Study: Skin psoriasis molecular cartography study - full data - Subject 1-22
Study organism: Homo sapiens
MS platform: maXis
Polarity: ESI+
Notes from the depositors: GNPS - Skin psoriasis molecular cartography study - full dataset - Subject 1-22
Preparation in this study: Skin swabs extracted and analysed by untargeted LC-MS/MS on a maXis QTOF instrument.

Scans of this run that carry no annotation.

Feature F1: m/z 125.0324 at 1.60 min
[
89.960/444
107.067/513
125.032/1000
]

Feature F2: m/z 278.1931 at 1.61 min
[
149.025/1000
173.025/378
183.027/54
191.110/496
204.091/423
251.061/432
261.078/360
274.869/216
]

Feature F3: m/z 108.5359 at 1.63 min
[
75.869/32
97.515/1000
98.014/337
98.509/369
99.212/235
99.581/160
]

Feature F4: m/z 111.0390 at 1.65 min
[
87.004/1000
93.050/766
99.015/864
99.064/111
]

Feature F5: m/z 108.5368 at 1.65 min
[
86.005/323
90.945/273
97.513/1000
97.529/459
98.513/759
100.293/224
]

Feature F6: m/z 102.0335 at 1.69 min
[
79.015/663
88.020/687
97.029/1000
]

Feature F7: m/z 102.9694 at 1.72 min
[
88.024/1000
97.030/485
100.032/583
]

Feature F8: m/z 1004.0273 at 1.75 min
[
559.784/216
570.046/222
618.088/193
672.787/170
693.943/210
734.965/244
769.195/199
823.359/284
838.798/193
873.570/148
943.912/267
943.998/1000
944.070/227
945.001/210
]

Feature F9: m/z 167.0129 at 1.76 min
[
99.080/920
102.968/1000
116.966/871
130.964/710
131.071/758
136.958/887
144.963/677
148.934/774
148.978/903
151.094/758
162.007/710
]

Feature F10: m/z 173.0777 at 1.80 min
[
114.090/579
120.977/38
137.056/365
139.076/409
146.028/151
155.103/289
156.978/302
173.080/1000
]

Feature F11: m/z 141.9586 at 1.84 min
[
82.031/565
102.032/594
113.081/739
117.963/1000
125.023/855
125.098/522
125.118/696
125.987/522
]

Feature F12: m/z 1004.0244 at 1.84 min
[
312.796/137
603.896/133
657.942/145
677.907/125
694.807/170
700.788/108
820.225/195
911.584/141
943.989/1000
944.094/162
944.983/145
945.989/166
976.472/112
994.633/125
]

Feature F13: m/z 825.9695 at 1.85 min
[
136.071/441
193.957/414
299.930/396
341.916/117
398.004/135
469.946/234
697.408/243
713.480/153
730.090/324
750.274/351
790.020/532
825.958/1000
]

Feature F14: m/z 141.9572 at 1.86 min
[
102.034/548
111.042/1000
113.033/774
118.963/500
120.024/452
125.094/500
]

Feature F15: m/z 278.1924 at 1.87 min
[
105.075/671
117.071/986
123.083/849
149.024/561
155.081/739
212.996/671
233.136/383
272.987/1000
]

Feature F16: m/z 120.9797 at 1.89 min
[
79.017/382
88.025/671
88.081/316
94.888/605
97.029/1000
102.970/658
]

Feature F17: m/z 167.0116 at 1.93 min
[
84.960/1000
85.012/190
86.952/397
98.953/314
107.081/463
111.013/463
114.968/165
131.074/380
131.096/455
131.931/504
148.968/405
149.019/455
149.972/479
151.096/595
]

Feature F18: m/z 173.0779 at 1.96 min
[
84.959/443
125.982/382
126.953/412
149.945/382
155.108/336
157.090/397
173.078/1000
]

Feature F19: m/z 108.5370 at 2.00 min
[
98.511/1000
99.011/302
100.348/90
]

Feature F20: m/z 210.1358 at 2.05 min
[
105.031/805
132.901/466
133.038/398
149.062/1000
175.103/525
177.068/475
178.991/704
182.159/466
185.992/322
192.948/331
193.086/542
193.177/398
195.121/373
]

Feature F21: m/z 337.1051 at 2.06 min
[
95.084/183
178.845/19
190.959/125
220.046/144
233.009/125
243.893/128
292.125/77
335.150/183
337.108/1000
]

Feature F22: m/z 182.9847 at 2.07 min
[
97.968/387
101.061/202
113.965/210
124.036/198
140.041/242
141.959/561
142.978/218
143.993/238
159.968/1000
161.969/314
165.091/206
165.996/242
171.114/242
177.995/230
]

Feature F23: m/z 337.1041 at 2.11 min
[
111.115/309
129.115/381
203.876/287
209.074/370
219.144/398
277.214/282
279.931/243
299.183/293
313.064/321
319.285/215
321.317/332
334.662/215
337.101/1000
]

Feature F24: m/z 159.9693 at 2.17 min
[
95.088/373
97.066/593
97.967/322
108.909/415
108.953/449
115.962/415
141.956/381
159.969/1000
]

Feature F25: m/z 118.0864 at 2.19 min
[
106.024/155
118.086/1000
]

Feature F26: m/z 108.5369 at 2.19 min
[
87.005/940
97.935/746
98.993/418
105.013/1000
]

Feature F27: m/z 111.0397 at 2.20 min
[
75.025/304
79.018/314
87.002/340
88.023/623
96.011/408
97.028/1000
99.012/937
99.937/105
99.992/89
100.028/325
108.019/361
]

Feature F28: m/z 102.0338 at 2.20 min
[
79.015/512
88.023/1000
97.028/560
98.032/128
100.030/536
]

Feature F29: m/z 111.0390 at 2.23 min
[
79.020/242
87.011/327
88.023/331
89.029/278
97.029/347
98.019/343
98.892/85
98.987/145
99.011/1000
100.032/157
108.849/60
]

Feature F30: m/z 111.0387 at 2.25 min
[
87.004/772
88.024/691
90.007/206
93.932/404
96.007/448
97.029/551
99.012/1000
]

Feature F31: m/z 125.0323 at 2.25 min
[
98.036/868
103.876/1000
125.036/1000
]

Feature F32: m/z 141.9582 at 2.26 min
[
82.026/566
83.023/550
85.062/380
88.026/1000
102.035/566
111.041/682
120.023/388
]

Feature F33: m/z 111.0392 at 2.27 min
[
96.010/458
97.028/279
99.014/1000
99.932/149
100.032/716
108.019/264
108.085/95
]

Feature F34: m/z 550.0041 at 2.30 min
[
115.962/366
234.924/375
247.937/571
261.972/420
297.933/473
392.888/438
431.680/464
431.945/366
456.924/473
470.977/420
515.491/536
526.981/1000
531.483/643
538.495/464
]

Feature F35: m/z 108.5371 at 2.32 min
[
87.000/986
95.009/877
98.010/1000
99.968/192
]

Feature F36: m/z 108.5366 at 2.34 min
[
87.004/344
88.120/201
97.515/340
98.512/1000
]

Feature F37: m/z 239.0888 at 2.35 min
[
98.868/485
105.032/515
221.135/382
239.091/1000
]

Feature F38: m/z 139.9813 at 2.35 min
[
80.946/469
84.961/281
102.970/576
122.973/219
139.983/1000
]

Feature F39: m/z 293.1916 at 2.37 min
[
101.061/281
123.118/874
145.044/526
149.022/341
159.969/304
193.148/519
202.107/489
202.131/400
266.866/296
275.254/370
276.886/230
291.167/496
293.192/1000
]

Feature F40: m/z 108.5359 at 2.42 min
[
89.506/354
95.013/278
96.011/230
97.525/292
98.510/1000
100.151/100
]

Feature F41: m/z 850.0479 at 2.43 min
[
227.927/370
272.987/428
307.984/546
408.982/504
426.862/428
525.866/386
543.962/471
553.911/521
675.978/681
687.099/386
695.981/605
704.092/378
807.987/1000
850.044/555
]

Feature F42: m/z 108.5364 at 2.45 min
[
87.033/246
90.947/1000
96.011/615
107.017/415
]

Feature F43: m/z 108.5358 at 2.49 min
[
87.004/288
90.947/199
96.011/284
98.514/1000
]

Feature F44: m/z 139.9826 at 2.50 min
[
82.028/282
84.959/304
102.971/321
115.998/370
116.967/254
117.011/55
120.979/215
123.081/210
139.979/1000
]

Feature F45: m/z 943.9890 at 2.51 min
[
314.867/120
395.474/91
438.968/120
474.821/125
580.924/89
589.982/43
623.005/77
731.214/144
732.042/89
834.107/82
852.644/70
897.969/65
928.680/48
943.993/1000
]

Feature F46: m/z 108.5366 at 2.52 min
[
87.004/386
89.504/325
97.517/401
98.513/1000
]

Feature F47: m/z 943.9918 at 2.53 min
[
463.805/78
470.883/134
481.206/112
506.831/85
601.081/80
601.218/83
602.037/62
678.870/78
796.886/98
798.407/78
854.805/96
872.877/62
932.598/62
943.997/1000
]

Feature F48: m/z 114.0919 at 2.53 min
[
94.042/194
114.091/1000
]

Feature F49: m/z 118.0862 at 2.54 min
[
113.960/241
118.087/1000
]

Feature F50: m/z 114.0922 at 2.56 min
[
112.526/321
114.092/1000
]

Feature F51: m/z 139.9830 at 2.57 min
[
82.037/348
84.963/252
96.077/530
97.031/452
98.981/504
115.970/469
120.981/469
121.028/374
139.985/1000
]

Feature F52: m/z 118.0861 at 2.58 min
[
98.957/187
118.085/1000
]

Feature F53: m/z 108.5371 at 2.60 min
[
87.005/878
95.009/878
96.011/959
97.993/419
98.947/257
99.013/1000
]

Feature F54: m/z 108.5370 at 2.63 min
[
87.006/611
98.512/1000
]

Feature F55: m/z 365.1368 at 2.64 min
[
174.010/299
220.064/372
233.094/299
238.080/380
249.021/409
260.052/270
307.113/299
326.016/314
326.260/292
346.101/285
365.139/1000
]

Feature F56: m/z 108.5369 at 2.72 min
[
90.015/431
96.011/815
98.014/1000
100.955/600
]

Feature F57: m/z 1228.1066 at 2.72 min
[
133.982/145
169.050/151
181.088/177
220.057/222
238.077/190
250.910/161
263.199/187
267.158/164
269.794/158
306.026/151
307.111/1000
565.962/161
918.030/158
922.007/437
]

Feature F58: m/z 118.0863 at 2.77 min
[
96.007/99
111.336/21
118.089/1000
]

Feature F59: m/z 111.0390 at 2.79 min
[
87.004/1000
88.024/263
97.025/659
97.136/102
99.014/952
99.883/120
99.950/66
100.121/317
101.932/108
102.032/270
111.040/359
]

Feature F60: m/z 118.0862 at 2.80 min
[
102.863/300
118.085/1000
]

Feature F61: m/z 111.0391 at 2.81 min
[
87.007/1000
88.036/444
97.030/444
99.014/519
]

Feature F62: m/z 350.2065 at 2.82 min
[
95.088/615
126.056/658
143.094/504
151.040/496
169.032/607
173.052/479
188.069/453
221.073/573
243.152/504
250.152/513
255.046/470
307.117/897
308.114/496
350.205/1000
]

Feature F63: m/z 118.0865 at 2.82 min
[
116.965/402
117.073/343
118.085/1000
118.125/284
]

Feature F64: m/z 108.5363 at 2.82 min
[
86.991/758
87.004/306
87.096/129
91.004/387
96.009/855
96.025/1000
97.011/839
]

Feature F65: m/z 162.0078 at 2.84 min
[
84.943/534
105.034/867
125.985/1000
137.053/1000
137.988/500
138.990/834
139.985/717
143.993/233
]

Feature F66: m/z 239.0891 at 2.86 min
[
90.985/104
149.053/68
163.074/43
169.051/56
219.940/59
221.985/50
231.017/56
239.091/1000
]

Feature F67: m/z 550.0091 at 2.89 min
[
134.978/657
196.131/435
280.068/426
328.955/417
330.967/435
453.252/407
491.257/398
518.990/611
525.998/389
526.979/1000
530.526/380
531.521/454
540.504/565
548.287/435
]

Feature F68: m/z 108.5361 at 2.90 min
[
81.995/825
87.002/714
89.966/476
96.007/1000
101.097/635
]

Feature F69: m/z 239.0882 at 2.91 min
[
107.073/622
115.056/775
117.866/572
142.119/153
158.962/398
177.110/469
182.952/214
183.081/490
195.130/449
196.981/551
207.062/561
239.087/1000
]

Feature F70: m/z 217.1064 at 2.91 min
[
101.948/251
133.955/214
173.080/214
183.883/176
198.995/258
199.093/340
212.993/289
217.103/1000
]

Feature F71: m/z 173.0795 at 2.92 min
[
81.074/526
131.931/459
139.109/323
157.078/331
173.081/1000
]

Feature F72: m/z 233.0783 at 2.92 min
[
111.088/371
173.080/364
177.833/293
192.945/336
198.118/250
216.937/193
217.109/771
233.081/1000
]

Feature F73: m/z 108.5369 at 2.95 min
[
87.002/161
90.949/1000
98.002/119
105.016/687
]

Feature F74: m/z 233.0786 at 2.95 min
[
113.067/803
125.094/924
153.092/197
158.930/682
190.970/561
192.021/939
210.976/651
215.128/651
217.111/1000
217.163/455
]

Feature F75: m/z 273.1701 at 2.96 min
[
171.044/317
173.062/306
185.125/72
189.941/89
202.106/211
221.121/283
231.053/244
237.191/178
254.247/183
255.227/278
273.168/1000
]

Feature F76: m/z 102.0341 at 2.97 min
[
79.018/493
80.011/390
88.023/1000
97.031/515
]

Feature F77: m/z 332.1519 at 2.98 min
[
80.949/254
133.066/323
139.018/279
149.059/1000
150.060/234
191.019/274
215.087/234
231.083/234
236.154/274
279.948/269
290.053/254
301.965/259
304.922/194
314.896/274
]

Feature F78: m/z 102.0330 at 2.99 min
[
78.030/273
79.017/604
84.963/595
88.023/537
97.027/1000
100.034/512
]

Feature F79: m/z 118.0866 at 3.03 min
[
100.020/207
118.085/1000
]

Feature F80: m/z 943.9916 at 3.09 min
[
123.125/153
279.124/109
292.883/89
321.032/104
328.930/111
424.483/146
456.904/89
508.009/158
525.319/111
597.014/89
634.225/133
764.158/99
775.216/96
943.985/1000
]

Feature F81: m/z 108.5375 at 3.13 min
[
89.495/337
98.513/1000
]

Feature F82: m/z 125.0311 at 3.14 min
[
84.956/354
85.099/315
101.029/500
125.034/1000
]

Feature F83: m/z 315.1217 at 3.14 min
[
95.045/504
115.065/477
149.062/1000
182.903/486
184.210/440
185.158/550
239.001/550
247.033/468
254.935/459
257.024/542
264.116/321
275.007/284
297.244/449
313.212/404
]

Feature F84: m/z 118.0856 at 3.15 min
[
91.355/154
96.839/48
115.970/114
118.085/1000
]

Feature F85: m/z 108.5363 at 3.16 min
[
86.005/797
87.003/635
90.955/1000
96.007/297
]

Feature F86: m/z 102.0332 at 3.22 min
[
79.017/377
87.911/299
88.023/564
88.068/167
97.028/1000
]

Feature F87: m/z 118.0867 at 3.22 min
[
94.040/197
97.525/119
107.516/250
118.087/1000
]

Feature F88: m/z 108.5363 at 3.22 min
[
90.945/243
97.749/129
98.012/322
98.513/1000
98.939/168
100.402/124
]

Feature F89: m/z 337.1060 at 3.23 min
[
115.073/273
129.047/336
132.949/385
140.067/336
193.138/476
199.930/301
251.976/587
258.959/399
279.117/245
284.084/322
285.184/448
304.953/364
337.105/1000
]

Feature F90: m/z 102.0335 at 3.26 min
[
85.088/244
90.525/725
97.027/288
99.531/1000
]

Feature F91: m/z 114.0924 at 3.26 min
[
114.089/1000
]
